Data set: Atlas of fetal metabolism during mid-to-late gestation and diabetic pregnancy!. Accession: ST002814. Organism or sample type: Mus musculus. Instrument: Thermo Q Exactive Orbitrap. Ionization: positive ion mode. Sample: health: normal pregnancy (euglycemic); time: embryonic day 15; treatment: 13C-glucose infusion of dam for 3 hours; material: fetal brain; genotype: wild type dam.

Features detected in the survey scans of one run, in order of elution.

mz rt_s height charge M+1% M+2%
246.1443 233 2.4e4 - - -
158.0962 233 2.3e4 - - -
279.1006 233 1.8e4 - - -
156.0651 233 1.5e4 - - -
246.0973 233 1.5e4 - - -
212.0862 236 8.4e4 - - -
114.0336 236 8.2e4 - - -
115.0634 236 7.1e4 - - -
152.0566 236 6.4e4 - - -
355.0924 236 5.8e4 - - -
114.0804 236 5.5e4 - - -
174.0757 236 4.9e4 - - -
276.1258 236 4.8e4 - - -
101.0713 236 3.5e4 - - -
188.0376 236 3.0e4 - - -
297.1437 236 2.6e4 - - -
210.1677 236 2.6e4 - - -
120.0748 236 2.5e4 - - -
375.1574 236 2.3e4 - - -
180.1016 236 2.2e4 - - -
151.1116 236 2.2e4 - - -
158.0645 236 2.2e4 - - -
196.0802 236 1.9e4 - - -
170.0923 236 1.7e4 - - -
114.0552 239 2.2e5 - - -
212.0120 239 1.7e5 - - -
200.2369 239 1.5e5 1 14 -
166.1142 239 1.4e5 - - -
141.0656 239 1.3e5 - - -
120.0456 239 9.5e4 - - -
215.0940 239 5.9e4 - - -
414.1262 239 5.5e4 - - -
624.2105 239 4.8e4 1 33 -
211.9960 239 4.5e4 - - -
209.0686 239 4.2e4 - - -
91.0538 239 3.6e4 - - -
383.1803 239 3.4e4 - - -
327.1542 239 3.0e4 - - -
489.1694 239 2.5e4 - - -
148.1331 239 2.4e4 - - -
